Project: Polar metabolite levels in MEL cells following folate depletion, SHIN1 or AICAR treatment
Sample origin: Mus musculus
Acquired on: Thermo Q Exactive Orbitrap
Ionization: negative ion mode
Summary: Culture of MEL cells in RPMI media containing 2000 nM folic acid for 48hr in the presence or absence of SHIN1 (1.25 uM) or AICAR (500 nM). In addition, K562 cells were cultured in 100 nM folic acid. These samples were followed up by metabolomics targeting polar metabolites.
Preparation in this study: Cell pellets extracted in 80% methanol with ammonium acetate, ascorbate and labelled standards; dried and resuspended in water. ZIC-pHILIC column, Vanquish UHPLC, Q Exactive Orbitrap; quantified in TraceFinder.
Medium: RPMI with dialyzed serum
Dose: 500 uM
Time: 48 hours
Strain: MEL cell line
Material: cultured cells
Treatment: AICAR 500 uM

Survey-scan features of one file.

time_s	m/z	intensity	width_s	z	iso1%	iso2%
1052	101.981	1.1e5	23	-	-	-
1052	134.985	1.0e5	23	-	-	-
1054	99.009	2.7e5	14	-	-	-
1054	89.024	2.6e5	51	-	-	-
1054	88.004	1.3e5	65	-	-	-
1054	156.943	8.4e4	31	-	-	-
1055	100.988	7.4e4	6	-	-	-
1057	817.398	8.2e4	4	-	-	-
1058	200.957	2.4e5	40	-	-	-
1058	180.958	1.0e5	19	-	-	-
1061	356.885	9.4e4	6	-	-	-
1061	240.949	8.6e4	7	-	-	-
1061	940.691	8.5e4	7	-	-	-
1062	266.928	2.4e5	38	-	-	-
1064	438.865	1.7e5	26	-	-	-
1064	909.370	1.5e5	14	-	-	-
1064	182.988	1.3e5	30	-	-	-
1064	332.900	1.0e5	17	-	-	-
1064	540.818	8.6e4	7	-	-	-
1064	102.056	7.4e4	16	-	-	-
1065	315.902	1.7e5	26	-	-	-
1065	505.834	1.6e5	21	-	-	-
1065	478.857	1.5e5	28	-	-	-
1065	547.324	1.4e5	10	-	-	-
1065	162.950	1.3e5	17	-	-	-
1065	803.738	8.9e4	11	-	-	-
1065	281.248	7.6e4	9	-	-	-
1067	789.741	3.6e5	10	-	-	-
1067	838.727	2.5e5	17	-	-	-
1067	188.946	2.2e5	30	-	-	-
1067	719.430	2.1e5	16	-	-	-
1067	122.971	2.0e5	27	-	-	-
1067	141.981	1.8e5	33	-	-	-
1067	331.893	1.5e5	23	-	-	-
1067	100.989	1.5e5	16	-	-	-
1067	931.025	1.1e5	23	-	-	-
1068	296.907	6.1e5	24	-	-	-
1068	864.721	5.9e5	18	-	-	-
1068	162.967	4.0e5	27	-	-	-
1068	134.973	3.4e5	30	-	-	-
1068	767.750	3.0e5	17	-	-	-
1068	420.864	2.4e5	17	-	-	-
1068	813.737	2.4e5	14	-	-	-
1068	256.926	2.0e5	21	-	-	-
1068	768.084	1.8e5	14	-	-	-
1068	749.764	1.7e5	13	-	-	-
1068	909.036	1.7e5	20	-	-	-
1068	180.926	1.3e5	24	-	-	-
1068	754.755	1.2e5	17	-	-	-
1069	732.093	1.1e6	17	-	-	-
1069	686.279	9.8e5	17	2	55	-
1069	654.788	8.8e5	16	-	-	-
1069	825.228	4.8e5	16	-	-	-
1069	898.208	4.5e5	10	-	-	-
1069	82.975	3.9e5	36	-	-	-
1069	454.351	3.3e5	21	2	66	-
1069	860.385	2.4e5	18	3	85	-
1069	378.886	2.3e5	20	-	-	-
1069	966.015	2.2e5	16	-	-	-
1069	590.814	2.1e5	20	-	-	-
1069	386.880	2.0e5	23	-	-	-
1069	384.875	2.0e5	27	-	-	-
1069	306.921	1.8e5	34	-	-	-
1069	79.864	1.8e5	16	-	-	-
1069	586.817	1.6e5	24	-	-	-
1069	103.413	1.5e5	20	-	-	-
1069	99.008	1.5e5	6	-	-	-
1069	369.385	1.4e5	17	-	-	-
1069	76.199	1.4e5	20	-	-	-
1069	333.898	1.4e5	26	-	-	-
1069	73.977	1.4e5	20	-	-	-
1069	82.973	1.2e5	31	-	-	-
1069	482.871	1.0e5	20	-	-	-
1071	613.299	1.0e6	17	-	-	-
1071	802.738	1.0e6	17	-	-	-
1071	838.059	9.9e5	16	-	-	-
1071	696.773	9.1e5	14	-	-	-
1071	950.689	7.8e5	16	1	25	-
1071	895.370	6.8e5	13	-	-	-
1071	970.686	6.7e5	20	1	15	-
1071	860.050	6.4e5	13	-	-	-
1071	873.381	6.1e5	10	-	-	-
1071	845.227	4.4e5	11	2	68	-
1071	732.428	3.9e5	16	-	-	-
1071	303.908	3.9e5	16	-	-	-
1071	171.960	3.6e5	21	-	-	-
1071	277.924	3.6e5	21	-	-	-
1071	648.119	3.6e5	18	-	-	-
1071	683.777	3.4e5	11	-	-	-
1071	527.329	3.3e5	13	-	-	-
1071	124.971	3.1e5	31	-	-	-
1071	310.934	3.1e5	21	-	-	-
1071	91.639	3.1e5	16	-	-	-
1071	313.917	2.8e5	27	-	-	-
1071	932.695	2.7e5	14	-	-	-
1071	790.075	2.6e5	16	-	-	-
1071	601.804	2.6e5	7	-	-	-
1071	314.918	2.4e5	26	-	-	-
1071	417.860	2.3e5	17	-	-	-
1071	951.191	2.3e5	14	2	87	-
1071	732.761	2.2e5	14	-	-	-
1071	825.396	2.2e5	13	-	-	-
1071	79.865	2.1e5	16	-	-	-
1071	142.982	1.9e5	30	-	-	-
1071	70.313	1.8e5	18	-	-	-
1071	73.978	1.8e5	18	-	-	-
1071	323.905	1.7e5	18	-	-	-
1071	626.128	1.5e5	17	-	-	-
1071	896.038	1.5e5	13	-	-	-
1071	190.955	1.4e5	30	-	-	-
1071	76.200	1.4e5	18	-	-	-
1071	83.725	1.2e5	23	-	-	-
1071	82.087	1.2e5	18	-	-	-
1071	87.974	9.2e4	13	-	-	-
1071	286.890	9.0e4	23	-	-	-
1072	480.852	1.1e6	21	-	-	-
1072	295.405	9.6e5	23	-	-	-
1072	560.316	8.5e5	20	2	61	-
1072	335.397	7.7e5	21	-	-	-
1072	772.248	6.5e5	14	-	-	-
1072	983.674	5.6e5	17	1	42	-
1072	944.024	4.0e5	13	-	-	-
1072	389.877	3.7e5	20	-	-	-
1072	661.449	3.6e5	10	-	-	-
1072	101.989	3.4e5	36	-	-	-
1072	376.906	3.1e5	20	-	-	-
1072	878.212	3.0e5	18	-	-	-
1072	204.970	2.9e5	31	-	-	-
1072	270.942	2.9e5	26	-	-	-
1072	866.721	2.9e5	16	-	-	-
1072	697.107	2.2e5	10	-	-	-
1072	237.932	2.0e5	21	-	-	-
1072	979.344	1.9e5	17	-	-	-
1072	343.896	1.8e5	14	-	-	-
1072	296.918	1.8e5	14	-	-	-
1072	70.312	1.2e5	20	-	-	-
1072	103.411	1.1e5	21	-	-	-
1072	100.219	1.1e5	20	-	-	-
1072	87.972	1.0e5	11	-	-	-
1072	205.965	9.6e4	13	-	-	-
1072	93.859	8.0e4	6	-	-	-
1074	666.281	9.7e5	20	2	77	-
1074	767.416	9.1e5	14	-	-	-
1074	246.942	8.9e5	27	-	-	-
1074	758.756	6.7e5	18	-	-	-
1074	792.243	5.4e5	16	2	48	-
1074	400.840	4.9e5	21	-	-	-
1074	188.930	3.9e5	28	-	-	-
1074	400.845	3.6e5	20	-	-	-
1074	719.097	3.5e5	17	-	-	-
1074	825.061	3.2e5	14	-	-	-
1074	838.395	3.2e5	16	-	-	-
1074	84.009	3.2e5	52	-	-	-
1074	803.072	2.9e5	14	3	111	-
1074	334.879	2.5e5	11	-	-	-
1074	707.771	2.3e5	20	-	-	-
1074	817.401	2.2e5	13	-	-	-
1074	661.783	2.1e5	13	-	-	-
1074	895.705	2.1e5	13	-	-	-
1074	833.215	2.0e5	16	-	-	-
1074	100.982	1.8e5	26	-	-	-
1074	156.955	1.8e5	16	-	-	-
1074	914.693	1.7e5	17	-	-	-
1074	419.866	1.7e5	20	-	-	-
1074	914.026	1.5e5	11	-	-	-
1074	866.043	1.3e5	14	-	-	-
1074	906.692	1.2e5	14	-	-	-
1074	82.086	1.2e5	17	-	-	-
1074	538.818	1.2e5	9	-	-	-
1074	228.839	1.1e5	27	-	-	-
1075	652.790	9.6e5	20	-	-	-
1075	580.312	8.9e5	14	-	-	-
1075	719.264	8.9e5	16	-	-	-
1075	145.983	8.6e5	28	-	-	-
1075	739.260	8.1e5	16	-	-	-
1075	442.864	6.3e5	21	-	-	-
1075	759.409	4.6e5	11	-	-	-
1075	794.730	3.5e5	11	-	-	-
1075	754.420	3.1e5	13	-	-	-
1075	760.756	3.1e5	13	-	-	-
1075	865.374	2.8e5	13	-	-	-
1075	294.886	2.6e5	13	-	-	-
1075	931.192	2.5e5	9	2	182	-
1075	91.637	2.5e5	20	-	-	-
1075	356.903	2.2e5	9	-	-	-
1075	416.899	2.2e5	18	-	-	-
1075	738.086	2.0e5	11	-	-	-
1075	351.890	1.7e5	14	-	-	-
1075	373.884	1.7e5	21	-	-	-
1075	124.001	1.7e5	23	-	-	-
1075	705.773	1.6e5	14	-	-	-
1075	186.972	1.6e5	28	-	-	-
1075	168.961	1.5e5	27	-	-	-
1075	91.720	1.3e5	16	-	-	-
1075	145.979	1.2e5	23	-	-	-
1075	85.752	1.2e5	14	-	-	-
1075	164.978	1.1e5	20	-	-	-
1075	376.884	9.9e4	18	-	-	-
1077	772.745	7.9e5	13	-	-	-
1077	190.943	7.5e5	27	-	-	-
1077	354.892	5.4e5	18	-	-	-
1077	830.050	4.4e5	11	-	-	-
1077	878.709	4.1e5	14	-	-	-
1077	737.417	3.4e5	14	-	-	-
1077	228.941	3.3e5	28	-	-	-
1077	315.401	3.1e5	21	-	-	-
1077	692.784	3.0e5	18	-	-	-
1077	100.001	2.9e5	23	-	-	-
1077	900.694	2.7e5	10	-	-	-
1077	843.384	2.7e5	11	-	-	-
1077	991.661	2.6e5	10	-	-	-
1077	780.234	2.5e5	11	-	-	-
1077	208.954	2.0e5	31	-	-	-
1077	400.903	2.0e5	17	-	-	-
1077	514.818	1.8e5	7	-	-	-
1077	507.333	1.7e5	18	-	-	-
1077	655.290	1.7e5	18	-	-	-
1077	439.862	1.6e5	24	-	-	-
1077	362.891	1.5e5	26	-	-	-
1077	165.973	1.4e5	23	-	-	-
1077	853.213	1.4e5	16	-	-	-
1077	644.786	1.1e5	11	-	-	-
1077	830.386	9.5e4	16	3	196	-
1077	164.955	8.5e4	21	-	-	-
1078	202.952	7.5e5	27	-	-	-
1078	808.061	4.0e5	11	-	-	-
1078	162.953	3.9e5	23	-	-	-
1078	621.286	3.7e5	13	-	-	-
1078	662.776	3.6e5	10	-	-	-
1078	588.798	3.1e5	11	-	-	-
1078	387.878	3.1e5	21	-	-	-
1078	724.422	1.9e5	11	3	85	-
1078	183.984	1.4e5	27	-	-	-
1079	272.921	1.1e6	30	-	-	-
1079	461.836	9.6e5	14	-	-	-
1079	852.712	7.2e5	16	-	-	-
1079	164.964	6.5e5	30	-	-	-
1079	724.087	4.9e5	9	-	-	-
1079	958.676	4.7e5	7	-	-	-
1079	688.766	4.6e5	17	-	-	-
1079	641.282	3.9e5	13	2	73	-
1079	938.677	3.9e5	10	1	24	-
1079	167.960	2.9e5	17	-	-	-
1079	702.097	2.5e5	13	-	-	-
1079	554.812	2.1e5	10	-	-	-
1079	694.091	1.9e5	7	-	-	-
1079	870.699	1.8e5	7	-	-	-
1079	527.830	1.6e5	17	-	-	-
1079	372.893	1.6e5	33	-	-	-
1079	768.741	1.5e5	7	-	-	-
1079	737.752	1.4e5	10	-	-	-
1079	395.865	1.1e5	14	-	-	-
1081	799.729	1.1e6	9	1	19	-
1081	779.733	1.0e6	13	1	26	-
1081	832.714	8.5e5	13	1	28	-
1081	885.697	7.7e5	13	1	14	-
1081	905.692	5.7e5	11	-	-	-
1081	668.764	5.5e5	13	-	-	-
1081	534.814	4.8e5	11	-	-	-
1081	376.370	4.5e5	14	-	-	-
1081	807.715	4.1e5	11	-	-	-
1081	727.251	3.2e5	13	2	107	-
1081	913.679	3.0e5	11	-	-	-
1081	764.734	3.0e5	6	-	-	-
1081	694.265	2.9e5	13	-	-	-
1081	924.681	2.9e5	11	-	-	-
1081	729.412	2.8e5	7	-	-	-
1081	880.695	2.7e5	10	-	-	-
1081	747.247	2.5e5	16	2	73	-
1081	670.762	2.2e5	10	-	-	-
1081	884.031	2.2e5	7	-	-	-
1081	715.758	2.1e5	11	-	-	-
1081	778.066	2.1e5	10	-	-	-
1081	966.663	2.0e5	10	-	-	-
1081	735.237	1.8e5	6	-	-	-
1081	800.055	1.5e5	14	-	-	-
1081	649.269	1.3e5	10	-	-	-
1081	163.015	8.2e4	6	-	-	-
1081	402.884	7.4e4	7	-	-	-
1082	648.767	9.6e5	10	1	34	-
1082	754.733	5.8e5	11	1	36	-
1082	674.269	3.0e5	13	-	-	-
1082	818.719	2.5e5	10	-	-	-
1082	893.684	2.4e5	9	-	-	-
1082	682.257	2.4e5	10	-	-	-
1082	588.299	2.2e5	17	-	-	-
1082	462.338	2.0e5	11	-	-	-
1082	100.982	1.7e5	7	-	-	-
1082	921.667	1.6e5	7	-	-	-
1082	986.658	1.5e5	13	-	-	-
1082	689.101	1.2e5	13	-	-	-
1082	93.412	8.2e4	10	-	-	-
1082	93.414	7.7e4	10	-	-	-
1084	595.784	1.0e6	11	1	20	-
1084	701.750	8.1e5	9	-	-	-
1084	409.356	7.2e5	13	-	-	-
1084	356.374	7.0e5	14	-	-	-
1084	787.720	6.3e5	11	1	24	-
1084	302.890	5.4e5	11	-	-	-
1084	860.699	2.5e5	11	-	-	-
1084	568.303	2.3e5	13	-	-	-
1084	322.887	2.1e5	10	-	-	-
1084	343.384	2.1e5	11	-	-	-
1084	232.924	1.5e5	13	-	-	-
1084	596.285	1.4e5	10	-	-	-
1084	99.008	1.3e5	13	-	-	-
1084	397.862	9.6e4	13	-	-	-
1085	681.755	8.3e5	11	1	42	-
1085	575.788	7.3e5	9	1	25	-
1085	962.641	7.1e5	9	-	-	-
1085	636.758	6.6e5	10	1	46	-
1085	469.823	6.2e5	11	1	21	-
1085	742.723	5.7e5	7	-	-	-
1085	709.737	5.3e5	7	1	23	-
1085	500.823	5.2e5	14	-	-	-
1085	795.706	4.6e5	7	-	-	-
1085	762.721	4.3e5	9	1	26	-
1085	815.702	3.2e5	7	-	-	-
1085	162.968	2.6e5	23	-	-	-
1085	102.990	2.6e5	36	-	-	-
1085	686.738	2.2e5	7	-	-	-
1085	542.801	2.1e5	9	-	-	-
1085	162.954	2.0e5	10	-	-	-
1085	708.757	1.8e5	10	-	-	-
1085	774.730	1.7e5	14	-	-	-
1085	100.989	1.6e5	21	-	-	-
1085	629.273	1.6e5	10	-	-	-
1085	584.277	1.5e5	7	2	107	-
1085	496.826	1.5e5	11	-	-	-
1085	606.789	1.4e5	13	-	-	-
1085	384.357	1.4e5	9	-	-	-
1085	940.659	1.2e5	10	-	-	-
1085	690.243	1.0e5	6	-	-	-
1085	724.731	8.1e4	9	-	-	-
1086	750.712	1.0e6	10	1	21	18
1086	689.742	5.9e5	10	1	38	-
1086	603.771	5.9e5	9	1	43	-
1086	583.775	5.9e5	7	1	27	-
1086	656.754	5.7e5	9	-	-	-
1086	288.895	5.5e5	17	-	-	-
1086	697.728	4.4e5	7	1	32	-
1086	417.343	4.2e5	9	-	-	-
1086	770.708	3.3e5	7	-	-	-
1086	823.688	2.9e5	7	-	-	-
1086	868.685	1.9e5	6	-	-	-
1086	550.788	1.9e5	7	-	-	-
1086	204.902	1.6e5	9	-	-	-
1086	790.702	1.2e5	10	-	-	-
1086	864.664	1.1e5	7	-	-	-
1086	896.669	9.7e4	6	-	-	-
1086	326.908	9.3e4	9	-	-	-
1086	604.272	8.6e4	6	-	-	-
1086	372.878	8.3e4	9	-	-	-
1088	477.810	5.6e5	9	1	29	-
1088	328.888	4.5e5	14	-	-	-
1088	591.762	4.5e5	9	-	-	-
1088	684.740	3.7e5	10	-	-	-
1088	664.741	3.3e5	9	1	33	-
1088	978.615	3.3e5	9	-	-	-
1088	717.724	3.1e5	7	-	-	-
1088	364.361	2.7e5	10	-	-	-
1088	425.330	2.4e5	9	-	-	-
1088	725.711	1.9e5	6	1	56	-
1088	778.695	1.6e5	7	-	-	-
1088	394.859	1.5e5	16	-	-	-
1088	874.650	1.4e5	9	-	-	-
1088	558.777	1.2e5	7	-	-	-
1088	121.029	1.1e5	19	-	-	-
1088	286.896	1.1e5	14	-	-	-
1088	839.665	9.9e4	6	-	-	-
1089	391.843	8.2e5	9	1	39	-
1089	766.686	7.0e5	9	1	22	23
1089	872.650	6.4e5	9	-	-	-
1089	516.797	5.0e5	10	-	-	-
1089	485.797	5.0e5	9	1	34	-
1089	611.760	4.9e5	9	1	33	-
1089	599.749	4.6e5	9	-	-	-
1089	619.747	4.0e5	7	1	45	-
1089	705.715	3.3e5	7	1	33	-
1089	700.713	3.2e5	9	-	-	-
1089	652.732	2.9e5	10	1	58	-
1089	672.728	2.7e5	7	1	51	-
1089	758.700	2.5e5	10	-	-	-
1089	713.701	2.4e5	7	-	-	-
1089	994.588	2.0e5	9	-	-	-
1089	134.973	2.0e5	9	-	-	-
1089	702.712	1.9e5	6	-	-	-
1089	596.745	1.9e5	10	-	-	-
1089	890.623	1.6e5	6	-	-	-
1089	638.737	1.4e5	7	-	-	-
1089	622.764	1.4e5	9	-	-	-
1089	530.791	1.3e5	11	-	-	-
1091	222.923	8.8e5	16	-	-	-
1091	594.746	8.2e5	10	-	-	-
1091	888.623	5.1e5	7	-	-	-
1091	782.659	4.6e5	9	-	-	-
1091	493.784	3.6e5	7	-	-	-
1091	399.830	3.2e5	10	-	-	-
1091	627.733	3.1e5	6	1	58	-
1091	904.598	3.0e5	9	-	-	-
